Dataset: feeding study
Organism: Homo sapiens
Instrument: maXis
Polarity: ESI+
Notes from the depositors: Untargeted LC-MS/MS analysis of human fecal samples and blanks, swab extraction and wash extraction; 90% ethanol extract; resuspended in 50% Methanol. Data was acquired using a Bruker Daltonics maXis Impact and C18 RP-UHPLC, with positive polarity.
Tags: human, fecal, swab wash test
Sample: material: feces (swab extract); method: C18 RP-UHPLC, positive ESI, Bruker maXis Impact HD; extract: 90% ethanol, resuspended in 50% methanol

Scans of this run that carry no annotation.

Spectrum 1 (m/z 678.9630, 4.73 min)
221.153 14
177.124 53
175.107 5
166.101 11
155.109 10
146.104 6
144.086 18
134.098 7
133.095 100
131.079 7
124.089 11
102.074 9
89.066 56
87.050 7

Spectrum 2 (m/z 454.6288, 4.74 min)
452.940 10
437.263 11
393.236 10
349.205 10
221.152 9
177.124 44
144.086 15
133.095 100
124.089 22
102.075 28
89.066 98
87.050 14
80.061 15
73.034 24

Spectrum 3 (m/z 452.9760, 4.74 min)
437.261 10
393.234 10
349.205 7
221.151 8
177.124 50
146.104 11
144.086 10
133.095 97
124.089 22
102.075 28
89.066 100
87.050 15
80.060 14
73.034 22

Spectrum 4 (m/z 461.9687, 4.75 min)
221.149 5
177.120 29
146.101 5
144.083 5
134.095 6
133.092 92
131.077 5
124.087 23
102.073 27
90.068 5
89.065 100
87.049 16
80.059 18
73.033 35

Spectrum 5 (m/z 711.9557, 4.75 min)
265.177 7
232.140 7
221.149 22
210.126 9
188.112 22
177.121 61
166.098 32
155.106 6
144.084 42
134.097 6
133.092 100
131.076 6
89.065 56
87.049 7

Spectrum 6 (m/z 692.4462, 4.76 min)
221.148 11
177.121 47
166.098 10
155.106 14
146.101 10
144.084 11
134.096 8
133.092 100
131.076 7
124.087 22
102.073 20
89.065 60
87.049 11
73.033 6

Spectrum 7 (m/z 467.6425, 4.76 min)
437.255 10
393.228 10
349.199 9
345.161 11
177.120 49
146.101 9
144.084 14
133.092 100
124.087 29
102.073 32
89.065 94
87.049 12
80.059 14
73.033 21

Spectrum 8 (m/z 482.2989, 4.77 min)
437.254 8
393.228 9
277.109 8
233.081 10
221.149 14
177.120 53
166.097 11
146.101 8
144.084 26
133.092 100
124.087 17
102.073 18
89.064 73
73.033 11

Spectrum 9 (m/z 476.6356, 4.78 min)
221.145 5
177.117 31
174.078 4
146.098 8
144.081 8
134.094 7
133.090 100
124.084 25
102.071 30
90.066 5
89.063 98
87.047 14
80.058 21
73.032 31

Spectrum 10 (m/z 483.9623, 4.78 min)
482.275 11
481.939 13
437.247 11
221.145 10
177.117 48
146.099 10
144.081 15
133.090 100
124.085 23
102.071 27
89.063 89
87.047 13
80.058 14
73.032 18

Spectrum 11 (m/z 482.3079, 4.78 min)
437.248 10
393.221 11
349.194 7
221.144 11
177.117 51
146.098 8
144.081 18
133.090 100
124.085 26
102.071 25
89.063 90
87.047 11
80.058 12
73.032 15

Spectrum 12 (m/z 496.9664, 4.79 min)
481.275 9
437.247 8
277.104 9
233.076 15
221.145 17
188.109 12
177.117 64
174.077 9
166.095 24
144.081 40
133.090 100
124.084 16
102.071 10
89.063 69

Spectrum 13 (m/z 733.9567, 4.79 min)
265.172 6
221.144 15
210.121 7
188.108 16
177.117 53
175.101 6
166.095 27
155.103 9
144.081 28
133.090 100
131.075 7
124.084 7
102.071 10
89.063 54

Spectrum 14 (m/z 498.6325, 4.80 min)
496.944 14
481.269 11
221.142 12
177.115 47
166.093 7
146.097 9
144.080 18
133.089 100
124.083 23
102.070 23
89.062 85
87.046 13
80.057 13
73.031 19

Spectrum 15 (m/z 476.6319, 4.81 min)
221.144 8
177.115 40
146.096 8
144.079 9
134.092 6
133.089 100
131.071 6
124.083 22
111.076 6
102.070 36
89.062 95
87.046 17
80.057 14
73.031 27

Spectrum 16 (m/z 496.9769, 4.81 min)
437.243 9
393.216 9
221.142 9
177.115 44
166.094 7
146.097 10
144.080 18
133.088 100
124.083 24
102.070 22
89.062 77
87.046 11
80.057 9
73.031 14

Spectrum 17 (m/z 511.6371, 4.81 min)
481.269 8
277.101 8
251.085 7
233.074 10
221.143 18
196.090 7
188.107 15
177.115 62
166.093 26
144.080 40
133.089 100
124.083 16
102.070 12
89.062 78

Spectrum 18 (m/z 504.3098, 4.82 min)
221.143 11
177.115 48
166.094 12
146.096 6
144.080 21
134.092 6
133.089 100
131.072 7
124.083 24
102.070 24
89.062 76
87.046 10
80.057 11
73.030 14

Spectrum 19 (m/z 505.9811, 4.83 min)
221.141 6
177.115 31
166.093 5
146.096 7
144.080 8
134.092 5
133.089 100
131.072 6
124.083 25
102.070 32
89.062 92
87.047 12
80.057 19
73.031 23

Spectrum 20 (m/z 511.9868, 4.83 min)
437.244 10
393.216 8
221.142 12
177.115 51
166.094 9
146.096 11
144.080 19
133.088 100
124.083 23
102.070 25
89.062 82
87.046 10
80.057 8
73.031 13

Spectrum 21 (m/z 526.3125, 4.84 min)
277.101 7
221.142 20
210.120 9
188.107 13
177.115 60
166.093 29
144.080 37
134.092 9
133.089 100
124.083 8
102.070 9
89.062 60

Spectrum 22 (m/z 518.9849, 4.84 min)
221.142 12
177.115 46
174.076 7
166.092 15
146.096 9
144.080 26
134.092 7
133.089 100
124.083 19
102.070 16
89.062 71
87.047 8
80.057 7
73.031 8

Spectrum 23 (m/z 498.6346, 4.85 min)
496.945 22
496.607 14
481.276 8
437.247 11
177.116 66
166.094 13
144.079 22
133.088 100
124.084 17
102.069 27
89.062 83
87.047 14
80.057 19
73.030 20

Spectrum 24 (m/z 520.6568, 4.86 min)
221.142 7
177.115 33
155.102 6
146.097 7
144.079 10
134.092 5
133.088 100
131.072 6
124.083 26
102.070 34
89.062 83
87.047 15
80.057 17
73.031 20

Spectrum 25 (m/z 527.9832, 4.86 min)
526.296 14
525.960 16
221.142 13
177.115 50
166.093 10
146.097 11
144.079 23
133.088 100
124.083 26
102.070 26
89.062 78
87.046 9
80.057 11
73.031 12

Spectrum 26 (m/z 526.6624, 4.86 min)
481.272 8
437.243 8
221.142 10
177.115 47
166.093 10
146.097 13
144.079 19
133.088 100
124.083 25
102.070 25
89.062 73
87.046 10
80.057 10
73.031 10

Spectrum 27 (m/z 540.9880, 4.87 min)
481.272 8
221.143 17
188.107 15
178.118 7
177.115 61
166.093 24
146.097 9
144.079 41
133.089 100
124.083 17
102.070 18
89.062 65
87.047 8
73.031 7

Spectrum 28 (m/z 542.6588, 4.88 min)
540.970 9
540.634 12
221.141 14
177.115 48
166.093 10
146.096 10
144.079 20
133.088 100
124.083 25
102.070 23
89.062 81
87.046 13
80.057 14
73.031 13

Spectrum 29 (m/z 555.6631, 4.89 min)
221.142 21
210.120 8
188.106 15
177.115 63
166.093 28
146.096 10
144.079 46
134.092 8
133.088 100
124.083 14
102.070 11
89.062 65
87.047 8
73.030 7

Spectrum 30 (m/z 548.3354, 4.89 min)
221.142 10
177.115 47
166.093 13
155.102 7
146.096 8
144.079 17
134.091 7
133.088 100
124.083 24
102.070 24
89.062 71
87.046 11
80.057 9
73.031 11

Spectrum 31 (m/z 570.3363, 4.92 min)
525.294 6
221.141 16
210.119 7
188.105 12
177.114 56
166.092 23
146.095 9
144.079 36
133.088 100
131.073 6
124.082 18
102.069 15
89.062 53
87.047 8

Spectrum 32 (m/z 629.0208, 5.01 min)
221.129 14
188.095 9
177.104 55
166.083 16
155.092 11
146.087 14
144.071 28
133.080 100
124.075 24
102.064 23
89.057 69
87.041 12
80.052 10
73.026 7

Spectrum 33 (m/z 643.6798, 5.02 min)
232.119 7
221.128 17
210.107 9
188.095 17
177.105 60
166.083 32
155.093 9
146.087 10
144.071 39
133.080 100
124.075 19
102.064 15
89.057 55
87.041 8

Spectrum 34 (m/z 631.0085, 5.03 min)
221.128 14
188.095 9
177.105 46
166.083 17
155.092 8
146.088 10
144.071 21
133.081 100
124.075 30
102.064 21
89.057 60
87.041 8
80.052 9
73.026 9

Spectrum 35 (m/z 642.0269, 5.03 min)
221.129 13
188.096 9
177.105 59
166.083 17
155.092 13
146.088 13
144.071 24
133.080 100
131.065 8
124.076 27
102.064 25
89.057 66
87.041 9
80.052 10

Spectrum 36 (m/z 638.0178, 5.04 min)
221.127 9
177.103 46
155.090 12
146.086 13
144.070 12
134.083 7
133.079 100
131.064 7
124.074 38
102.063 36
89.056 72
87.040 13
80.051 12
73.025 16

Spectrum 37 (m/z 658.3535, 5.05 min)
221.126 17
210.105 7
188.093 13
177.103 54
166.081 23
155.091 8
146.087 11
144.069 27
133.079 100
124.074 20
102.062 15
89.056 54
87.040 7
80.051 7

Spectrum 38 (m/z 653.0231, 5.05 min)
221.126 9
177.103 43
166.081 10
155.091 13
146.086 15
144.069 14
133.079 100
131.064 6
124.074 31
102.062 30
89.056 60
87.040 12
80.051 10
73.025 9

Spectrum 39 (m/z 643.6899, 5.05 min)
221.126 13
188.093 9
177.103 46
166.081 14
155.091 10
146.086 17
144.069 21
133.079 100
131.063 7
124.074 24
102.063 19
89.055 55
87.040 10
80.051 8

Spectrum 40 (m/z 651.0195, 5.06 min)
221.126 7
177.103 47
166.081 7
155.091 11
146.086 14
144.070 10
133.079 100
131.063 8
124.074 35
102.063 33
89.056 76
87.041 14
80.051 13
73.025 11

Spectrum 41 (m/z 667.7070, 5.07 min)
221.129 8
177.104 46
166.083 11
155.092 11
146.087 14
144.071 10
133.080 100
131.064 7
124.075 29
102.063 28
89.057 68
87.041 14
80.052 13
73.026 8

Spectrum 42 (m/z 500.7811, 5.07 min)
221.129 6
177.104 39
146.088 12
144.071 7
134.083 7
133.080 100
131.063 7
124.075 32
111.068 6
102.064 31
89.056 99
87.041 17
80.051 24
73.026 35

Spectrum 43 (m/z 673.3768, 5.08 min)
221.129 14
188.095 11
177.104 54
166.083 18
155.092 9
146.088 14
144.071 25
134.084 7
133.080 100
124.075 22
102.063 21
89.056 60
87.041 10
80.052 9

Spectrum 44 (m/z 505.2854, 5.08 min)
481.241 9
437.219 9
221.127 12
177.104 42
155.092 9
146.088 15
144.071 13
133.080 100
124.076 29
102.064 34
89.057 83
87.040 16
80.052 16
73.026 21

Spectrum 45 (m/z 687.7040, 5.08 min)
221.128 14
210.107 8
188.095 14
177.104 54
166.083 23
155.092 9
146.088 13
144.071 31
134.084 7
133.080 100
124.075 20
102.063 14
89.057 60
87.041 10

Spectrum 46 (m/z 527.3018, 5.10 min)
525.273 8
437.224 7
221.131 10
177.107 45
166.085 12
146.089 12
144.073 18
133.082 100
124.077 29
102.065 29
89.058 78
87.042 14
80.053 12
73.027 20

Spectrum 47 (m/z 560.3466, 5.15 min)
221.141 11
177.114 50
166.092 13
155.101 7
146.096 12
144.079 19
133.088 100
131.072 7
124.082 31
102.069 31
89.062 80
87.046 12
80.056 15
73.030 17

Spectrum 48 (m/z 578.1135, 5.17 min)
221.143 9
177.116 44
166.094 9
155.103 9
146.098 14
144.081 13
133.090 100
131.073 7
124.084 34
102.071 36
89.063 79
87.047 15
80.058 17
73.031 17

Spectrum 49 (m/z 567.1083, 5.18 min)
221.144 8
177.117 41
166.094 7
155.103 9
146.098 12
144.081 8
133.089 100
131.073 8
124.084 37
102.071 38
89.063 77
87.047 16
80.058 18
73.031 18

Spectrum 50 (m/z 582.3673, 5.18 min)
221.143 11
177.117 51
166.094 12
155.103 8
146.098 17
144.081 17
134.093 7
133.089 100
124.084 32
102.071 32
89.063 74
87.047 13
80.057 14
73.031 14

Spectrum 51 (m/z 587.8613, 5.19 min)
464.230 8
221.144 10
177.117 46
166.095 12
155.103 9
146.097 15
144.081 15
133.089 100
124.084 34
102.071 33
89.063 70
87.047 13
80.058 13
73.031 15

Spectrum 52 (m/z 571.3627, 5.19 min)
221.145 11
177.116 47
166.094 14
155.103 11
146.098 16
144.081 16
133.089 100
131.073 8
124.084 37
102.071 30
89.063 72
87.047 16
80.057 14
73.031 20

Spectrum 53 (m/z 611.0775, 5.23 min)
221.123 9
177.100 41
166.078 7
155.088 9
146.084 14
144.067 11
133.077 100
131.061 7
124.072 37
102.061 36
89.054 80
87.039 16
80.050 17
73.024 19

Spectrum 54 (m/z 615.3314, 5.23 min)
221.123 13
177.100 48
166.079 14
155.088 10
146.084 18
144.067 20
134.080 7
133.077 100
124.072 32
102.061 30
89.054 69
87.039 15
80.050 11
73.024 13

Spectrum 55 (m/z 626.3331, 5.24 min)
221.123 13
188.090 8
177.100 50
166.079 14
155.088 10
146.084 18
144.067 20
133.077 100
124.072 33
102.061 29
89.054 62
87.039 11
80.050 11
73.024 11

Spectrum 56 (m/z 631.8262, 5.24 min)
221.123 9
177.100 48
166.079 12
155.088 10
146.084 16
144.067 16
134.080 7
133.077 100
124.072 35
102.061 31
89.054 64
87.039 13
80.050 12
73.024 12

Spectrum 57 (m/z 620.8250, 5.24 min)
539.968 11
221.122 8
177.100 42
166.078 8
155.088 11
146.084 15
144.067 11
133.077 100
124.072 37
102.061 37
89.054 69
87.039 14
80.050 15
73.024 15

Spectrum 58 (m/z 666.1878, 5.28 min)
221.150 10
177.122 46
166.099 10
155.108 12
146.102 16
144.085 12
133.093 100
131.077 7
124.088 35
102.074 31
89.065 69
87.050 13
80.060 13
73.034 14

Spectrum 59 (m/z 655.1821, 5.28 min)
221.150 8
177.122 44
166.099 8
155.108 12
146.102 18
144.085 9
133.093 100
131.077 7
124.088 37
102.074 37
89.065 66
87.050 14
80.060 15
73.033 15

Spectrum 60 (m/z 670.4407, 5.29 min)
221.150 14
188.113 8
177.122 50
166.099 17
155.107 10
146.102 17
144.085 21
133.093 100
124.088 33
102.074 29
89.065 67
87.050 13
80.060 10
73.034 11

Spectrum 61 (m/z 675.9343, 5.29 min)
221.150 11
177.122 47
166.099 10
155.108 12
146.102 17
144.085 12
133.093 100
131.077 7
124.088 33
102.074 31
89.065 61
87.050 13
80.060 12
73.033 12

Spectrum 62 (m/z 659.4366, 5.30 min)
221.150 15
177.122 52
166.099 14
155.108 9
146.102 16
144.085 19
134.097 8
133.093 100
124.088 31
102.074 30
89.065 65
87.049 14
80.060 14
73.033 8

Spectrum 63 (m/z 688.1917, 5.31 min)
221.147 10
177.119 48
166.097 9
155.105 12
146.099 17
144.083 12
133.091 100
131.075 7
124.086 34
102.072 30
89.064 65
87.048 13
80.058 12
73.032 11

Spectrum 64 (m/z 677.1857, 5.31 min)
221.146 8
177.119 43
166.097 8
155.105 14
146.099 18
144.082 10
134.095 7
133.091 100
124.086 39
102.072 35
89.064 66
87.048 14
80.059 15
73.032 12

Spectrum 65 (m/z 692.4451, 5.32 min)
221.147 15
188.110 9
177.119 56
166.096 16
155.105 11
146.100 20
144.083 19
133.091 100
124.086 33
102.072 29
89.064 64
87.048 12
80.058 10
73.032 9

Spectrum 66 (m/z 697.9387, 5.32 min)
221.147 10
177.119 45
166.097 8
155.105 12
146.100 17
144.083 10
133.091 100
131.075 7
124.086 35
102.072 28
89.064 60
87.048 13
80.058 11
73.032 10

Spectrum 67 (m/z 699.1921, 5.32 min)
221.147 10
177.119 45
166.097 8
155.105 13
146.100 19
144.082 10
133.091 100
131.075 8
124.086 34
102.072 31
89.064 63
87.048 13
80.058 12
73.032 11

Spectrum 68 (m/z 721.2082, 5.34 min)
221.146 11
177.118 47
166.096 9
155.105 13
146.099 18
144.082 10
133.091 100
131.075 7
124.085 34
102.072 28
89.064 58
87.048 13
80.058 10
73.032 9

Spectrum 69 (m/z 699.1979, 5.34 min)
221.146 8
177.118 40
155.105 11
146.099 18
144.083 8
134.095 6
133.091 100
131.075 6
124.085 33
102.072 34
89.064 59
87.048 13
80.058 15
73.032 10

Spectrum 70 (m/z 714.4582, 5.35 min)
221.146 14
188.110 9
177.119 54
166.096 13
155.105 12
146.099 20
144.082 19
133.091 100
124.085 37
102.072 28
89.063 62
87.048 14
80.058 11
73.032 9

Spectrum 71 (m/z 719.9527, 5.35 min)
221.146 9
177.118 45
155.105 13
146.099 20
144.082 8
133.091 100
131.075 8
124.085 35
117.095 7
102.072 32
89.064 61
87.048 15
80.058 12
73.032 11

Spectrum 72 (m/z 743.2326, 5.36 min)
221.148 11
177.120 47
166.098 7
155.106 13
146.101 19
144.084 9
133.092 100
131.076 7
124.087 34
102.073 28
89.065 58
87.049 14
80.059 10
73.033 10

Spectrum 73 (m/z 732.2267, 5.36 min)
221.148 10
177.121 44
168.115 7
155.106 14
146.101 18
133.092 100
131.077 7
124.087 36
117.097 7
102.073 31
89.065 59
87.049 13
80.059 12
73.033 10

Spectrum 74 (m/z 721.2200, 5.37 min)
221.149 9
177.120 45
168.115 8
155.106 12
146.101 17
144.083 8
133.092 100
131.077 7
124.087 36
102.073 34
89.065 60
87.049 13
80.059 12
73.033 9

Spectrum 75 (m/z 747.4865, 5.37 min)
221.149 15
177.120 51
168.115 8
166.098 14
155.106 12
146.101 19
144.084 18
133.092 100
124.087 33
102.073 26
89.065 58
87.049 14
80.059 10
73.033 9

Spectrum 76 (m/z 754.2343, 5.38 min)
221.149 10
177.120 47
168.114 8
155.106 14
146.101 21
133.092 100
131.076 8
124.087 38
117.097 7
102.073 29
89.065 58
87.049 15
80.059 11
73.033 10

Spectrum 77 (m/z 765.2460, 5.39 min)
221.148 11
177.120 46
155.106 14
146.100 20
144.083 8
133.092 100
131.076 7
124.086 35
117.096 7
102.072 27
89.064 58
87.049 15
80.059 11
73.033 10

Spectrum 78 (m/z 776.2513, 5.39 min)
221.148 12
177.120 50
168.114 8
155.106 15
146.100 20
144.083 8
133.092 100
131.076 8
124.086 35
102.073 28
89.064 54
87.048 14
80.059 10
73.033 8

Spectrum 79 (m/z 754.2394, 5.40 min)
221.147 9
177.120 45
168.115 7
155.106 13
146.100 17
133.092 100
131.076 7
124.086 37
117.097 7
102.072 29
89.064 57
87.049 13
80.059 12
73.033 8

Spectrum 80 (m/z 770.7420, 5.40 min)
221.148 12
188.112 8
177.120 49
166.097 11
155.106 12
146.100 20
144.083 17
133.092 100
124.086 32
102.072 27
89.064 61
87.049 14
80.059 10
73.033 8

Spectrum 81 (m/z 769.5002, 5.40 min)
221.147 13
177.120 49
168.114 8
166.097 12
155.106 12
146.100 19
144.083 15
133.092 100
131.076 8
124.086 31
102.072 28
89.064 60
87.049 15
80.059 10

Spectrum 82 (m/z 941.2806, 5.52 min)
221.130 16
177.106 54
175.089 9
166.084 12
155.093 11
146.088 19
144.072 13
133.081 100
131.065 10
124.076 27
117.087 9
102.064 20
89.057 54
87.042 15

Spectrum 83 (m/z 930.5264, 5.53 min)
221.130 13
177.106 52
175.090 9
168.101 9
166.084 10
155.093 13
146.089 19
144.072 11
133.081 100
131.065 9
124.076 26
102.064 20
89.057 47
87.042 13

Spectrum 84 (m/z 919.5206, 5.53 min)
221.130 14
188.096 9
177.106 53
175.090 9
168.101 8
166.084 12
155.093 13
146.089 19
144.072 12
133.081 100
124.076 26
102.064 21
89.057 52
87.041 13

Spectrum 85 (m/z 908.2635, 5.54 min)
221.130 15
177.105 59
175.089 9
168.100 9
166.083 13
155.094 14
146.089 21
144.072 13
133.081 100
124.077 29
117.087 11
102.064 22
89.057 54
87.041 16

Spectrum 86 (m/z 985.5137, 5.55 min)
221.120 16
188.089 12
177.098 52
166.077 16
155.087 10
146.082 14
144.066 17
133.076 100
131.060 9
124.071 17
117.082 10
102.060 14
89.053 48
87.038 12

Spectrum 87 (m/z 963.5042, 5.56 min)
221.121 16
188.088 13
177.098 56
166.077 16
155.087 11
146.082 18
144.066 17
133.076 100
131.061 12
124.071 27
117.082 10
102.060 16
89.054 52
87.038 13

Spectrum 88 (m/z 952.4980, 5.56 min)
221.120 18
188.089 15
177.098 60
175.083 9
166.077 18
155.087 11
146.082 15
144.066 16
133.075 100
131.060 11
124.072 24
102.060 20
89.054 52
87.038 10

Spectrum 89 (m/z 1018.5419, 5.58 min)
221.124 22
210.103 9
188.091 17
177.101 55
166.079 24
155.089 10
146.085 15
144.068 20
133.078 100
124.072 22
117.084 12
102.061 11
89.055 58
87.039 13

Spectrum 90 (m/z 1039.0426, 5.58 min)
265.147 9
221.123 14
210.101 10
188.091 16
177.100 53
175.085 9
166.079 23
146.084 12
144.068 18
133.077 100
124.073 17
102.061 8
89.055 48
87.039 14

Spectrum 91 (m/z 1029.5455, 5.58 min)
221.123 17
210.103 10
188.091 19
177.101 57
166.079 23
146.085 17
144.068 18
133.077 100
131.062 11
124.073 21
117.084 11
102.061 15
89.055 50
87.039 14
